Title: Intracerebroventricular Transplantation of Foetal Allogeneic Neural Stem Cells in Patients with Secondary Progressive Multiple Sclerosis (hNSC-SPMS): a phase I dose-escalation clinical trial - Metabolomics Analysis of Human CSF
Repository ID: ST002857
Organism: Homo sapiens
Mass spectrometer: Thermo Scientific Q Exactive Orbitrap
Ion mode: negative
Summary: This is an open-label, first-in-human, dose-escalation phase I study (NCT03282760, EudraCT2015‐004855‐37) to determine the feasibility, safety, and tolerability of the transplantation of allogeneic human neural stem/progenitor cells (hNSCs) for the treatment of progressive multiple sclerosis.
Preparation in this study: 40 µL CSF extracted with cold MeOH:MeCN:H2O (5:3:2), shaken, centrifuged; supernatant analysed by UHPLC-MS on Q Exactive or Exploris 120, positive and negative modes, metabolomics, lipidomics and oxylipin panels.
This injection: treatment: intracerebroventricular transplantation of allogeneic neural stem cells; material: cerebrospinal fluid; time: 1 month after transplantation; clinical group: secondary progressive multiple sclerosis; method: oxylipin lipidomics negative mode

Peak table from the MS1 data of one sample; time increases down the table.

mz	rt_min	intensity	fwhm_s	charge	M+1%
509.1003	5.05	1.3e5	3	1	37
613.0749	5.05	7.5e4	2	1	50
381.2318	5.05	4.7e4	3	-	-
307.1950	5.05	3.8e4	3	-	-
159.0084	5.05	3.7e4	3	-	-
291.0160	5.05	3.4e4	3	-	-
222.6834	5.05	3.3e4	3	-	-
233.0280	5.05	3.0e4	3	-	-
429.2857	5.05	2.8e4	3	-	-
356.1867	5.05	2.0e4	2	-	-
238.6773	5.05	1.9e4	5	-	-
569.0674	5.06	1.5e5	3	1	41
433.0116	5.06	5.7e4	6	1	37
559.0389	5.06	4.8e4	2	1	50
451.0227	5.06	2.7e4	3	-	-
342.2649	5.06	2.5e4	2	-	-
425.2578	5.07	2.4e4	3	-	-
299.2591	5.08	4.5e4	3	-	-
311.0629	5.08	2.1e4	3	-	-
553.0361	5.08	2.1e4	5	-	-
483.0407	5.08	1.2e5	5	1	40
537.0957	5.08	4.5e4	4	1	49
159.8928	5.08	4.2e4	24	-	-
551.1120	5.08	2.0e4	2	-	-
502.3750	5.09	3.0e4	2	-	-
598.0810	5.09	4.2e4	4	-	-
531.3174	5.10	7.1e4	3	1	25
602.0890	5.11	1.2e5	3	1	45
240.0636	5.11	9.6e4	4	-	-
306.9609	5.11	5.2e4	4	-	-
539.0121	5.11	3.4e4	4	1	54
641.0166	5.11	2.7e4	3	-	-
533.0054	5.11	2.6e4	3	-	-
642.0180	5.11	2.4e4	3	-	-
639.1272	5.11	2.4e4	6	-	-
525.0413	5.11	2.3e4	9	-	-
643.0580	5.11	2.2e4	3	-	-
700.9832	5.11	2.2e4	2	-	-
615.1093	5.11	2.0e4	3	-	-
509.0108	5.11	2.9e5	3	1	44
453.0364	5.11	2.6e5	3	1	20
347.0111	5.11	2.3e5	3	1	19
629.1254	5.11	2.3e5	4	1	54
232.9243	5.11	2.1e5	3	-	-
671.1000	5.11	1.9e5	3	1	54
539.0933	5.11	1.8e5	3	1	45
350.9697	5.11	1.3e5	3	-	-
465.0560	5.11	1.3e5	3	1	30
274.9717	5.11	1.2e5	3	-	-
418.9588	5.11	1.1e5	3	1	37
699.0764	5.11	9.3e4	5	1	66
305.9634	5.11	9.0e4	3	-	-
507.0018	5.11	9.0e4	3	1	42
731.0665	5.11	8.6e4	3	1	63
653.0865	5.11	7.3e4	3	1	44
623.1259	5.11	6.3e4	5	-	-
643.1412	5.11	6.1e4	4	1	46
581.0477	5.11	5.7e4	3	-	-
589.0699	5.11	4.2e4	3	1	38
627.1085	5.11	3.7e4	4	1	57
582.0489	5.11	3.5e4	3	1	57
471.0245	5.11	3.3e4	3	-	-
389.0583	5.11	3.1e4	3	-	-
564.3442	5.11	3.0e4	3	1	40
528.0205	5.11	2.6e4	2	1	44
317.0185	5.11	2.6e4	3	-	-
490.9981	5.11	2.3e4	3	-	-
638.1262	5.11	2.2e4	4	-	-
352.9665	5.11	2.1e4	3	-	-
563.0357	5.11	2.0e4	2	-	-
275.9708	5.11	1.9e4	3	-	-
635.0370	5.12	1.3e5	3	1	50
645.0659	5.12	1.2e5	3	1	58
491.0903	5.12	9.0e4	3	1	37
393.0167	5.12	6.6e4	3	-	-
561.0567	5.12	4.6e4	3	1	45
527.0204	5.12	4.3e4	3	-	-
233.9239	5.12	2.9e4	3	-	-
691.3985	5.12	2.8e4	2	-	-
671.2677	5.12	2.2e5	3	1	37
647.1093	5.12	1.2e5	3	1	45
667.0481	5.12	9.9e4	3	1	53
701.4273	5.12	6.5e4	3	1	52
725.3231	5.12	3.8e4	3	-	-
611.1330	5.12	3.7e4	3	-	-
576.9983	5.12	2.7e4	3	-	-
448.0468	5.12	2.6e4	3	-	-
701.1653	5.12	2.6e4	3	1	69
317.0544	5.12	2.4e4	3	-	-
698.2866	5.12	2.1e4	3	-	-
713.0535	5.12	2.1e4	4	-	-
607.0004	5.12	2.0e4	3	-	-
315.0579	5.13	1.8e5	3	-	-
659.0272	5.13	1.0e5	4	1	58
223.3751	5.13	3.7e4	3	-	-
624.1294	5.13	2.7e4	4	-	-
239.4444	5.13	2.7e4	8	-	-
351.9692	5.13	2.5e4	3	-	-
478.2937	5.13	1.9e4	2	-	-
374.0627	5.14	2.7e4	3	-	-
372.0657	5.14	1.7e5	3	-	-
222.6839	5.14	2.1e4	4	-	-
689.0917	5.14	2.1e4	3	-	-
369.1409	5.15	7.4e4	3	-	-
333.1380	5.15	6.5e4	2	1	20
583.0283	5.15	2.3e4	5	-	-
415.1465	5.16	2.4e4	3	-	-
605.2383	5.16	8.5e4	3	1	34
581.2406	5.16	5.9e4	3	1	37
613.0755	5.17	5.4e4	3	1	55
283.1088	5.17	2.8e4	3	-	-
434.3043	5.17	2.3e4	4	-	-
553.0360	5.18	2.4e4	4	-	-
358.0134	5.19	6.6e4	4	-	-
431.1233	5.19	3.8e4	14	1	39
597.0809	5.20	1.7e5	3	1	53
643.0864	5.20	5.5e4	2	1	57
433.0109	5.20	4.3e4	3	1	37
569.0673	5.20	3.2e4	3	-	-
477.3698	5.20	2.5e4	2	-	-
633.0573	5.20	2.2e4	3	-	-
523.0621	5.21	2.8e5	3	1	44
271.2280	5.21	7.8e4	3	1	17
559.0389	5.21	4.0e4	3	1	49
299.2591	5.21	3.5e4	4	-	-
451.0226	5.21	2.4e4	2	-	-
570.0677	5.21	2.0e4	2	-	-
107.0237	5.21	2.4e4	24	-	-
733.1370	5.23	9.9e4	2	1	65
531.3174	5.23	5.5e4	3	1	31
723.1077	5.24	2.8e4	2	1	50
233.0279	5.24	2.0e4	3	-	-
387.0610	5.24	2.7e5	3	1	29
363.2213	5.24	4.4e4	3	-	-
515.0515	5.26	2.4e4	2	-	-
742.5116	5.26	2.0e4	3	-	-
301.0052	5.28	2.1e5	3	-	-
103.0386	5.28	1.3e5	22	-	-
282.9944	5.28	1.2e5	4	-	-
519.1032	5.28	8.4e4	2	-	-
133.0677	5.29	9.5e4	4	-	-
507.0301	5.29	8.7e4	4	-	-
312.5072	5.29	2.8e5	4	-	-
165.2603	5.29	2.8e5	3	-	-
136.0466	5.29	2.6e5	3	-	-
301.0408	5.29	1.8e5	3	-	-
223.6766	5.29	1.6e5	4	-	-
210.0659	5.29	1.5e5	3	-	-
297.5803	5.29	1.2e5	3	-	-
242.0385	5.29	1.1e5	4	-	-
582.6018	5.29	9.9e4	4	-	-
505.0514	5.29	9.4e4	2	-	-
139.0058	5.29	8.8e4	3	-	-
206.9960	5.30	3.0e5	3	-	-
164.8181	5.30	2.0e5	3	-	-
150.9876	5.30	1.6e5	3	-	-
224.6718	5.30	1.2e5	4	-	-
381.0535	5.30	1.0e5	4	-	-
639.1819	5.30	1.2e5	4	-	-
118.9611	5.30	6.2e4	4	-	-
155.0814	5.30	5.5e4	4	-	-
241.4461	5.31	1.6e5	3	-	-
221.0485	5.31	1.6e5	3	-	-
598.1297	5.31	1.6e5	2	-	-
315.6577	5.31	7.8e4	3	-	-
625.1665	5.31	3.1e5	4	1	63
391.0190	5.31	2.1e5	2	-	-
239.6703	5.31	1.5e5	4	-	-
167.0191	5.31	1.4e5	4	-	-
240.6645	5.31	9.4e4	4	-	-
436.0821	5.31	8.2e4	5	-	-
106.0396	5.31	8.1e4	2	-	-
553.1094	5.32	2.0e5	2	-	-
449.3118	5.32	1.3e5	2	-	-
391.0736	5.32	1.2e5	4	-	-
164.8210	5.32	1.1e5	4	-	-
224.6763	5.32	1.0e5	4	-	-
659.0263	5.32	9.8e4	2	-	-
437.0249	5.32	9.7e4	1	-	-
312.1719	5.32	9.3e4	5	-	-
731.0677	5.32	8.3e4	3	-	-
151.0126	5.32	8.0e4	1	-	-
285.0822	5.32	7.6e4	2	-	-
531.0460	5.32	1.1e5	2	-	-
313.4966	5.32	9.1e4	3	-	-
643.1404	5.32	7.7e4	2	-	-
657.1586	5.32	7.2e4	1	-	-
567.0884	5.33	2.6e5	3	1	40
321.2100	5.33	1.2e5	3	-	-
495.0488	5.33	1.1e5	2	-	-
238.9591	5.33	9.7e4	3	-	-
467.0535	5.33	7.9e4	2	-	-
248.9600	5.33	7.8e4	14	-	-
109.0393	5.33	7.1e4	12	-	-
284.0848	5.33	6.9e4	2	-	-
162.8924	5.33	4.6e4	18	-	-
154.0862	5.33	4.0e4	2	-	-
146.9819	5.33	3.7e4	16	-	-
185.1175	5.33	3.4e4	10	-	-
377.0035	5.33	1.2e5	2	-	-
595.1011	5.33	1.0e5	4	1	37
103.0386	5.33	9.2e4	18	-	-
419.0507	5.33	7.1e4	3	-	-
316.9481	5.33	4.7e4	4	-	-
157.0860	5.33	4.2e4	14	-	-
731.1768	5.33	4.0e4	4	-	-
433.0112	5.34	9.5e4	4	1	43
451.0227	5.34	5.6e4	2	-	-
297.2437	5.34	4.6e4	6	-	-
717.4444	5.34	3.5e4	2	-	-
133.0395	5.34	2.4e4	6	-	-
299.2586	5.34	4.8e4	3	-	-
241.1806	5.35	2.7e4	3	-	-
203.0594	5.35	2.0e4	10	-	-
379.2685	5.36	2.9e4	14	-	-
300.0252	5.36	2.7e5	4	-	-
301.0230	5.36	2.1e5	3	-	-
302.0226	5.36	3.0e4	2	-	-
173.1174	5.36	2.5e4	6	-	-
431.0324	5.37	1.9e5	6	-	-
433.0295	5.37	4.1e4	5	-	-
102.9554	5.37	3.2e4	16	-	-
557.0589	5.37	4.2e4	3	1	38
167.0816	5.37	2.7e4	7	-	-
661.0257	5.37	2.7e4	4	1	67
183.0766	5.37	1.9e4	15	-	-
127.0864	5.37	1.9e4	14	-	-
743.1399	5.38	3.1e4	5	-	-
317.1063	5.38	2.8e4	4	-	-
512.2369	5.38	2.4e4	15	-	-
105.0444	5.38	2.2e4	16	-	-
601.1120	5.38	2.1e4	2	-	-
181.0974	5.38	2.1e4	16	-	-
403.0921	5.38	2.0e4	4	-	-
391.0193	5.39	1.2e5	3	1	26
589.0868	5.39	1.2e5	3	1	46
531.0462	5.39	1.2e5	3	1	41
553.1092	5.39	8.7e4	3	1	38
433.0661	5.39	6.4e4	3	1	33
467.0526	5.39	5.4e4	3	-	-
437.0250	5.39	4.5e4	3	-	-
123.0551	5.39	4.1e4	18	-	-
374.0620	5.39	3.8e4	3	-	-
643.1409	5.39	3.4e4	3	1	47
318.9799	5.39	3.1e4	3	-	-
536.0988	5.39	2.3e4	2	-	-
183.1131	5.39	1.9e4	5	-	-
509.0641	5.40	2.3e5	3	1	39
535.0982	5.40	4.0e4	3	-	-
576.9963	5.40	2.8e4	3	-	-
491.0899	5.40	2.8e4	4	1	44
525.0783	5.40	2.7e4	4	-	-
537.0966	5.40	1.9e4	2	-	-
667.0480	5.41	2.4e5	3	1	55
418.9585	5.41	1.4e5	3	1	36
713.0530	5.41	7.8e4	2	1	66
689.0922	5.41	6.7e4	3	1	58
735.0348	5.41	4.3e4	3	1	48
527.0202	5.41	3.5e4	3	1	36
157.0972	5.41	2.5e4	13	-	-
703.0239	5.41	2.1e4	3	-	-
577.9958	5.41	2.0e4	1	-	-
759.0433	5.41	7.5e4	3	1	58
662.0556	5.41	3.7e4	3	1	61
149.0709	5.41	3.1e4	16	-	-
689.0300	5.41	2.7e4	3	-	-
125.0707	5.41	2.2e4	16	-	-
683.0922	5.41	2.1e4	3	-	-
643.0856	5.41	1.9e4	3	-	-
135.0551	5.41	1.9e4	13	-	-
649.0888	5.44	9.8e4	3	1	53
271.2279	5.44	9.5e4	3	1	24
591.0494	5.44	4.6e4	3	1	60
439.2830	5.44	3.2e4	3	-	-
569.0673	5.44	2.7e4	4	1	48
773.0951	5.44	2.5e4	2	1	75
655.0683	5.44	2.1e4	7	-	-
433.0110	5.45	1.6e5	4	1	33
451.0226	5.45	9.6e4	4	1	31
493.0695	5.45	8.5e4	5	1	42
505.0510	5.45	4.9e4	5	1	39
216.1236	5.45	2.2e4	15	-	-
238.6773	5.45	2.0e4	3	-	-
595.1014	5.45	1.8e5	3	1	58
573.0897	5.45	2.6e4	5	1	39
108.0441	5.45	2.1e4	14	-	-
659.4016	5.46	3.5e4	3	1	41
537.1139	5.46	2.2e4	5	1	52
369.3007	5.46	2.0e4	2	-	-
227.2012	5.47	9.4e4	5	1	16
295.1891	5.47	4.6e4	2	-	-
490.9962	5.49	2.2e5	2	1	38
739.0874	5.49	1.5e5	2	1	58
717.1053	5.49	1.2e5	2	1	63
649.0357	5.49	9.5e4	2	1	54
734.0954	5.49	7.8e4	3	1	50
223.3745	5.49	4.8e4	2	-	-
755.1328	5.49	3.9e4	2	1	53
761.1318	5.49	3.8e4	3	1	56
641.1070	5.49	3.8e4	3	1	61
615.0739	5.49	3.2e4	5	-	-
672.9125	5.49	2.2e4	2	-	-
721.1287	5.49	1.6e5	3	1	64
233.0279	5.49	4.7e4	2	-	-
159.0084	5.49	4.7e4	2	-	-
307.0470	5.49	4.4e4	3	-	-
365.0345	5.49	1.9e4	2	-	-
222.6796	5.50	4.3e4	3	-	-
597.0805	5.50	3.3e4	3	-	-
238.6728	5.50	3.2e4	3	-	-
433.3321	5.50	1.9e4	3	-	-
568.3619	5.51	8.6e4	3	1	24
691.4278	5.51	4.3e4	4	1	45
489.2776	5.52	2.8e4	5	1	35
685.4171	5.52	2.5e4	3	-	-
395.2202	5.52	2.2e4	2	-	-
327.2330	5.52	1.7e5	2	1	24
659.0269	5.52	1.1e5	3	1	54
731.0668	5.52	7.5e4	4	1	67
643.0861	5.52	5.4e4	2	1	41
585.5102	5.52	3.4e4	3	1	49
166.0863	5.52	2.7e4	16	-	-
429.1951	5.52	2.5e4	2	-	-
299.2590	5.53	3.7e4	3	-	-
474.1919	5.53	3.2e4	3	-	-
613.5414	5.53	2.4e4	3	-	-
470.1977	5.53	1.9e4	2	-	-
352.2857	5.54	2.1e4	2	-	-
583.0276	5.54	2.0e4	2	-	-
297.2436	5.54	7.7e4	3	1	19
655.0682	5.54	4.2e4	2	1	52
717.4436	5.54	2.7e4	5	1	56
659.0818	5.54	2.3e4	2	1	59
613.0758	5.55	2.1e5	2	1	54
282.9947	5.55	8.6e4	6	-	-
499.0898	5.55	5.9e4	14	-	-
302.0222	5.55	4.3e4	3	-	-
651.0517	5.55	3.4e4	2	-	-
239.4450	5.56	2.2e4	4	-	-
343.0527	5.56	3.2e4	6	-	-
222.6836	5.56	1.9e4	2	-	-
557.0594	5.57	1.6e5	2	1	46
739.0874	5.57	1.5e5	2	1	58
734.0962	5.57	1.2e5	2	1	53
721.1292	5.57	8.7e4	2	1	73
649.0359	5.57	8.3e4	1	1	53
387.0973	5.57	7.9e4	3	1	32
785.0924	5.57	7.2e4	2	1	60
447.0819	5.57	6.7e4	2	-	-
755.1330	5.57	5.2e4	2	1	59
775.1471	5.57	4.6e4	2	-	-
759.1140	5.57	3.1e4	2	-	-
760.1168	5.57	2.7e4	1	-	-
654.0899	5.57	2.5e4	1	-	-
740.1212	5.57	2.3e4	3	1	70
463.0954	5.57	2.0e4	2	-	-
490.9962	5.57	2.4e5	2	1	41
761.1324	5.57	1.9e5	3	1	67
446.0848	5.57	9.1e4	3	-	-
163.0605	5.57	4.1e4	2	-	-
641.1073	5.57	4.0e4	3	1	59
776.1481	5.57	3.8e4	2	1	48
627.0552	5.57	3.2e4	2	-	-
525.0784	5.57	2.4e4	2	-	-
565.0157	5.57	2.0e4	3	-	-
729.0862	5.57	2.0e4	3	-	-
657.0469	5.58	6.4e4	3	-	-
658.0480	5.58	4.5e4	3	1	65
457.3172	5.58	4.4e4	3	-	-
611.1145	5.58	4.4e4	3	1	55
775.1839	5.58	3.7e4	3	1	79
748.1466	5.58	2.6e4	3	-	-
749.1482	5.58	2.0e4	2	-	-
473.3064	5.58	2.0e4	2	-	-
505.1490	5.59	3.5e4	2	-	-
469.1610	5.59	2.3e4	2	-	-
493.0692	5.60	2.6e5	3	1	39
537.1137	5.60	2.1e5	3	1	42
115.9194	5.60	1.9e5	11	-	-
375.0243	5.60	1.9e5	3	1	24
421.0296	5.60	5.7e4	2	-	-
583.1188	5.60	4.3e4	2	-	-
627.1466	5.60	3.9e4	1	-	-
585.5101	5.60	3.6e4	3	-	-
143.0702	5.60	3.6e4	17	-	-
506.1510	5.60	2.4e4	2	-	-
112.9842	5.61	2.2e5	6	-	-
407.2649	5.61	8.7e4	2	-	-
509.0099	5.61	8.3e4	2	1	31
429.1950	5.61	6.6e4	2	-	-
451.0574	5.61	6.4e4	2	-	-
171.1017	5.61	5.3e4	19	-	-
463.2339	5.61	4.9e4	17	-	-
519.1031	5.61	4.4e4	2	-	-
475.1597	5.61	3.9e4	2	-	-
504.1511	5.61	3.9e4	2	-	-
156.8938	5.61	3.8e4	17	-	-
575.0878	5.61	3.5e4	2	-	-
659.5466	5.61	3.4e4	1	-	-
257.1756	5.61	3.4e4	2	-	-
